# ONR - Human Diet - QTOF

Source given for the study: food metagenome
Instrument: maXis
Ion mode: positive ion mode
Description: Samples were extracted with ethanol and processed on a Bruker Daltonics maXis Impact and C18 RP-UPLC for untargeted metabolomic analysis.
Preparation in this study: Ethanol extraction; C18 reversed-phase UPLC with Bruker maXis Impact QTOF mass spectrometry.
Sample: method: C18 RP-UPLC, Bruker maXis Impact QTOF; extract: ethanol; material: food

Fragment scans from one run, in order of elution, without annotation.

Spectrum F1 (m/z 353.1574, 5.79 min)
{115.0561 [5]; 297.4859 [6]; 353.1562 [100]}

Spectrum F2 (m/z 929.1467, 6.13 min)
{226.9523 [3]; 308.1262 [100]; 309.1305 [23]; 326.1385 [12]; 644.0108 [30]; 645.0145 [4]}

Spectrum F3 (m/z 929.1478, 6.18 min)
{308.1263 [100]; 309.1291 [19]; 326.1329 [5]; 644.0148 [16]; 645.0162 [3]}

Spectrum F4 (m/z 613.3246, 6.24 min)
{137.0616 [7]; 169.0493 [4]; 283.0211 [5]; 286.1421 [10]; 308.1280 [100]; 309.1314 [34]; 310.1337 [4]; 328.1888 [41]; 329.1892 [6]}

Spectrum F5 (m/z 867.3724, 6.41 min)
{437.1945 [9]; 453.1676 [100]; 454.1694 [29]; 455.1712 [13]; 456.1790 [4]}

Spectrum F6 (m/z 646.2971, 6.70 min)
{176.9906 [3]; 265.0079 [7]; 283.0180 [15]; 334.1418 [100]; 335.1450 [21]; 336.1473 [3]; 463.2228 [9]; 464.2273 [5]; 481.2355 [5]; 643.2841 [23]; 644.0112 [5]; 644.2904 [11]}

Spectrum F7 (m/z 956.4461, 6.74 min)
{334.1410 [79]; 335.1458 [15]; 336.1449 [3]; 337.2742 [100]; 338.2768 [23]; 478.2923 [15]}

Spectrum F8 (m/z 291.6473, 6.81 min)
{86.0967 [31]; 98.9827 [11]; 104.1081 [26]; 105.0040 [7]; 112.9916 [14]; 118.9216 [9]; 124.9994 [71]; 131.0027 [13]; 136.9308 [24]; 154.9415 [18]; 162.9477 [39]; 166.0629 [16]; 172.9514 [8]; 180.9568 [33]; 181.0265 [23]; 184.0737 [100]; 192.9588 [12]; 198.9682 [21]; 210.9728 [7]; 216.9794 [11]; 240.0997 [34]; 258.0412 [8]}

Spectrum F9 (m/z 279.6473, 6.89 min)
{71.0730 [6]; 81.0709 [7]; 86.0973 [17]; 95.0866 [7]; 104.1069 [39]; 112.9921 [28]; 118.9219 [14]; 124.9997 [30]; 131.0021 [14]; 136.9309 [31]; 154.9415 [12]; 162.9469 [21]; 166.0627 [11]; 172.9558 [8]; 180.9581 [26]; 181.0260 [5]; 184.0737 [100]; 192.9576 [15]; 198.9691 [10]; 210.9701 [16]; 216.9797 [10]; 228.9799 [8]}

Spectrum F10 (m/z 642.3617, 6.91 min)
{188.0921 [6]; 220.0369 [10]; 268.0582 [3]; 339.2898 [100]; 340.2937 [26]}

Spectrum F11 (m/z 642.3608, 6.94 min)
{188.0916 [5]; 220.0373 [11]; 268.0583 [4]; 339.2899 [100]; 340.2928 [23]}

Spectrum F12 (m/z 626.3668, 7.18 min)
{122.0607 [6]; 140.0709 [3]; 152.0698 [4]; 188.0915 [10]; 220.0377 [7]; 276.0635 [5]; 541.0078 [11]; 542.3257 [16]; 543.3268 [5]; 622.0253 [5]; 623.0318 [100]; 624.0339 [27]}

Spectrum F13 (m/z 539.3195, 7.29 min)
{123.0409 [2]; 135.0053 [2]; 184.0735 [12]; 198.9770 [2]; 339.2923 [3]; 485.2615 [6]; 537.3443 [7]; 539.3196 [100]}

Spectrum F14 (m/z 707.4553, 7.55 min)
{184.0737 [21]; 543.3470 [9]; 705.4036 [94]; 707.4577 [100]}

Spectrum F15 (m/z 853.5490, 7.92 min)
{184.0745 [21]; 185.0769 [3]; 228.2032 [3]; 850.5739 [5]; 851.5845 [4]; 853.5526 [100]}

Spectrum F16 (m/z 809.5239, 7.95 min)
{135.0043 [2]; 184.0735 [10]; 806.5512 [2]; 809.5244 [100]}

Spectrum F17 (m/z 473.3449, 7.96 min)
{135.0045 [5]; 137.0475 [6]; 222.0901 [5]; 442.3090 [33]; 473.3446 [100]}

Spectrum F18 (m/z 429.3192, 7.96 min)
{158.9625 [3]; 311.2954 [11]; 312.2863 [4]; 328.2889 [8]; 384.3279 [12]; 429.3197 [100]}

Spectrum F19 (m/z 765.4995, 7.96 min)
{184.0713 [2]; 765.4976 [100]}

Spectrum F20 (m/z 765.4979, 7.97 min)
{135.0013 [1]; 184.0732 [5]; 765.4990 [100]}

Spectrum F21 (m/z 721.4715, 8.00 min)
{184.0731 [4]; 227.1995 [1]; 721.4695 [100]}

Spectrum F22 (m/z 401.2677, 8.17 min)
{86.0936 [7]; 136.9270 [5]; 283.2610 [7]; 296.2958 [20]; 310.3143 [11]; 311.2947 [22]; 312.2986 [16]; 334.3449 [7]; 352.3581 [100]; 353.3594 [77]; 354.3678 [15]; 398.3572 [5]; 399.3145 [6]; 401.2671 [37]}

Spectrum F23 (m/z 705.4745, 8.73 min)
{184.0738 [49]; 185.0809 [4]; 375.2278 [100]; 376.2325 [24]; 644.0117 [4]; 705.4722 [26]}

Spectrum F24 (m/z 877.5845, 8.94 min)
{140.0686 [2]; 184.0741 [18]; 185.0798 [2]; 542.3101 [2]; 877.5847 [100]}

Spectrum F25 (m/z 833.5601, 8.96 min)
{184.0733 [41]; 185.0786 [2]; 186.0758 [2]; 341.3119 [2]; 439.3371 [2]; 575.5024 [2]; 576.5076 [1]; 577.5170 [1]; 830.5461 [3]; 831.5629 [2]; 833.5596 [100]}

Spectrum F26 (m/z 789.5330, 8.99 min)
{184.0735 [100]; 185.0760 [5]; 789.5327 [62]}

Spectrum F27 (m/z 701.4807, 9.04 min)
{158.9699 [1]; 184.0736 [4]; 216.9305 [1]; 602.5093 [1]; 644.0085 [1]; 701.4813 [100]}

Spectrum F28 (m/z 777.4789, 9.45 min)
{86.0952 [4]; 146.9817 [8]; 184.0734 [100]; 185.0757 [4]; 195.0055 [4]; 203.0535 [6]; 347.0930 [13]; 575.5042 [4]; 597.4851 [10]; 617.5104 [3]; 640.4946 [3]; 719.4593 [3]; 721.4763 [7]; 756.5538 [4]; 774.5567 [4]; 774.9951 [4]; 777.4753 [89]}

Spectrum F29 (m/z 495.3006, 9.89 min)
{123.0418 [8]; 137.0651 [5]; 164.0801 [7]; 184.0746 [19]; 184.8861 [13]; 464.3621 [12]; 465.3683 [9]; 493.2284 [11]; 495.3008 [100]}

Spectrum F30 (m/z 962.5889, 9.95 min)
{681.3449 [8]; 682.3473 [2]; 683.3589 [6]; 684.3609 [3]; 736.5350 [2]; 799.5368 [1]; 800.5313 [1]; 962.5891 [100]}

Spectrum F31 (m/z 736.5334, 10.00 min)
{164.0079 [1]; 184.0747 [2]; 264.2641 [1]; 359.2579 [1]; 554.5094 [1]; 575.4988 [1]; 592.5009 [1]; 733.5352 [1]; 736.5332 [100]}

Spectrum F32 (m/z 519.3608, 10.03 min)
{120.0808 [24]; 179.1047 [16]; 184.0737 [71]; 185.0822 [20]; 206.0617 [18]; 262.2546 [21]; 268.3010 [18]; 298.3465 [30]; 326.2896 [83]; 327.2887 [51]; 416.3541 [46]; 417.3586 [34]; 516.4465 [36]; 517.3721 [65]; 517.4266 [22]; 517.4575 [31]; 519.3608 [100]}

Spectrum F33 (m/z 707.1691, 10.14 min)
{184.0717 [6]; 223.0684 [2]; 225.0459 [2]; 251.1293 [2]; 264.2687 [2]; 286.0108 [2]; 299.0771 [3]; 301.0543 [3]; 343.0135 [2]; 355.0697 [3]; 356.0719 [3]; 357.0686 [4]; 358.0752 [2]; 359.0283 [2]; 373.1077 [2]; 421.2287 [2]; 431.0847 [3]; 705.5376 [2]; 707.1688 [100]}

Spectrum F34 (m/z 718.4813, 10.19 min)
{95.0858 [4]; 121.1012 [4]; 135.1167 [4]; 264.2712 [11]; 272.2596 [10]; 282.2795 [22]; 283.2838 [7]; 337.2743 [14]; 338.2769 [6]; 358.2140 [5]; 361.2719 [10]; 364.2619 [5]; 518.4952 [5]; 536.5048 [100]; 537.5052 [39]; 538.5134 [6]; 554.5140 [21]; 555.5166 [9]; 575.5018 [7]; 599.5038 [4]; 621.4874 [12]; 715.4299 [4]}

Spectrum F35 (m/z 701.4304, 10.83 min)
{163.0697 [3]; 163.1464 [3]; 181.0833 [3]; 184.0730 [6]; 193.0849 [3]; 253.1422 [3]; 279.1533 [3]; 293.1352 [3]; 329.1558 [4]; 529.4517 [3]; 641.5178 [3]; 698.4812 [6]; 698.5714 [3]; 699.4885 [3]; 699.5858 [4]; 701.4341 [100]}

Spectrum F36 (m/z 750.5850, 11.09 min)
{123.0421 [1]; 150.0641 [1]; 184.0736 [2]; 197.0784 [1]; 209.0787 [1]; 223.1027 [1]; 305.1310 [1]; 361.2726 [1]; 362.2777 [1]; 750.5853 [100]}

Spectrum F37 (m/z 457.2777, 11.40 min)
{117.9593 [4]; 123.0413 [9]; 179.0690 [4]; 195.0978 [5]; 197.0804 [8]; 209.0749 [7]; 211.0925 [4]; 219.1050 [5]; 237.1111 [7]; 251.1274 [7]; 255.1147 [4]; 269.1348 [4]; 295.1526 [5]; 351.1843 [4]; 455.2711 [8]; 455.3310 [6]; 457.2760 [100]}

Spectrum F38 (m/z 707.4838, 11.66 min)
{197.0768 [4]; 639.4966 [100]; 640.5002 [51]; 641.5027 [11]; 705.4526 [3]; 707.4816 [3]}

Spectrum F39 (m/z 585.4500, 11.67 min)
{123.0415 [8]; 179.0684 [5]; 181.0869 [7]; 183.0618 [5]; 217.1068 [14]; 255.1191 [5]; 295.1523 [6]; 325.1608 [6]; 529.3893 [7]; 558.0095 [8]; 582.3684 [6]; 582.9028 [5]; 583.2694 [6]; 585.4509 [100]}

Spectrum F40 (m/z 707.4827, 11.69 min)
{90.9761 [6]; 639.4963 [100]; 640.4969 [52]; 641.5015 [11]}

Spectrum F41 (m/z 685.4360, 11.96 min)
{685.4362 [100]}

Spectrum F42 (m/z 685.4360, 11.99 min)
{685.4359 [100]}

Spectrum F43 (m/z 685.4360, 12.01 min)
{685.4357 [100]}

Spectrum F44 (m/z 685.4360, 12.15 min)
{90.9777 [3]; 237.1107 [4]; 329.1589 [4]; 615.4944 [73]; 616.5014 [33]; 617.5045 [7]; 683.3574 [2]; 683.4429 [3]; 685.4354 [100]}

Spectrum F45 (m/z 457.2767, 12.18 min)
{123.0425 [9]; 181.0829 [4]; 183.0850 [3]; 193.0808 [3]; 197.0775 [6]; 253.1095 [4]; 267.1224 [4]; 295.1487 [3]; 383.1685 [3]; 455.2265 [4]; 457.2778 [100]}

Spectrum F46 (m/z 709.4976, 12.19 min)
{641.5112 [100]; 642.5145 [45]; 643.5176 [12]; 707.4982 [3]}

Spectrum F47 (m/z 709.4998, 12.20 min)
{123.0419 [5]; 641.5115 [100]; 642.5150 [43]; 643.5175 [15]; 644.5254 [4]; 706.4723 [3]; 707.4750 [5]}

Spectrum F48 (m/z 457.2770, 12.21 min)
{123.0423 [12]; 137.0604 [4]; 139.0720 [3]; 153.0519 [4]; 165.0512 [3]; 179.1040 [2]; 181.0795 [3]; 195.1005 [3]; 197.0774 [5]; 209.0776 [3]; 223.0916 [3]; 253.1026 [3]; 267.1210 [3]; 269.1390 [3]; 325.1639 [4]; 455.2270 [3]; 455.2642 [5]; 455.3349 [3]; 457.2774 [100]}

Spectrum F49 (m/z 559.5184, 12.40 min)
{123.0422 [5]; 158.9637 [3]; 181.0812 [4]; 195.1002 [7]; 217.1020 [5]; 235.1309 [3]; 255.1201 [5]; 309.1351 [3]; 309.1670 [3]; 501.3877 [3]; 557.3019 [6]; 557.3751 [4]; 557.4121 [5]; 557.4478 [4]; 559.5170 [100]}

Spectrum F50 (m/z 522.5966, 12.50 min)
{123.0413 [2]; 137.0603 [4]; 177.0904 [2]; 181.0841 [6]; 193.0815 [5]; 209.0745 [2]; 221.1129 [4]; 222.1229 [2]; 237.1030 [2]; 237.1443 [2]; 249.1110 [3]; 256.2645 [4]; 268.2983 [13]; 269.3049 [4]; 270.3152 [3]; 293.1383 [3]; 295.1511 [4]; 321.1646 [2]; 349.1708 [3]; 519.2588 [3]; 519.3619 [3]; 522.5975 [100]}

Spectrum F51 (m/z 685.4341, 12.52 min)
{123.0445 [7]; 181.0821 [5]; 253.1073 [5]; 255.1149 [4]; 281.1327 [5]; 295.1498 [7]; 323.1526 [4]; 381.1885 [4]; 682.3561 [4]; 683.3704 [4]; 683.4313 [8]; 683.5931 [5]; 683.6371 [11]; 685.4339 [100]}

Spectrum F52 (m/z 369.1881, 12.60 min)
{123.0420 [82]; 181.0844 [64]; 183.0622 [65]; 193.0804 [38]; 223.0974 [56]; 237.1097 [100]; 255.1246 [36]; 265.1105 [29]; 293.1707 [28]; 309.1307 [31]; 309.1605 [32]; 334.2881 [60]; 367.2461 [27]; 369.1878 [76]}

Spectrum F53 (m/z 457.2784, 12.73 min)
{121.0614 [4]; 123.0429 [6]; 125.0217 [4]; 179.0693 [4]; 181.0861 [12]; 197.0791 [4]; 209.0829 [4]; 237.1145 [3]; 251.1238 [5]; 255.1200 [5]; 296.1549 [4]; 313.1790 [3]; 455.2285 [3]; 455.3264 [5]; 457.2752 [100]}

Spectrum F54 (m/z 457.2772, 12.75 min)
{80.9497 [2]; 123.0414 [6]; 132.9863 [3]; 181.0839 [7]; 183.0623 [4]; 193.0865 [4]; 203.1005 [2]; 209.0823 [5]; 251.1230 [3]; 255.1259 [4]; 455.2255 [4]; 455.3367 [4]; 457.2773 [100]}

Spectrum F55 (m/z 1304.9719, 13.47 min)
{622.0257 [4]; 683.9551 [19]; 685.9457 [8]; 701.9628 [100]; 702.9615 [9]; 703.9604 [38]; 704.9561 [5]; 711.9559 [18]; 713.9578 [9]; 1304.9742 [15]}

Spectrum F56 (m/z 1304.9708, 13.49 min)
{622.0292 [9]; 623.0339 [3]; 681.9473 [3]; 683.9502 [15]; 684.9523 [3]; 685.9535 [10]; 701.9587 [100]; 702.9608 [11]; 703.9591 [43]; 704.9621 [8]; 711.9560 [21]; 713.9594 [11]; 1304.9751 [25]}

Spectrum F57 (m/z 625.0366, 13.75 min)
{477.9903 [4]; 540.0062 [11]; 558.0167 [4]; 622.0286 [100]; 623.0317 [17]}

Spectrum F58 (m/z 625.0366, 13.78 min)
{477.9893 [5]; 540.0057 [11]; 558.0155 [4]; 622.0284 [100]; 623.0316 [18]}

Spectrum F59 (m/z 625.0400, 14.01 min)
{477.9943 [4]; 540.0118 [11]; 558.0228 [3]; 622.0353 [100]; 623.0380 [18]}
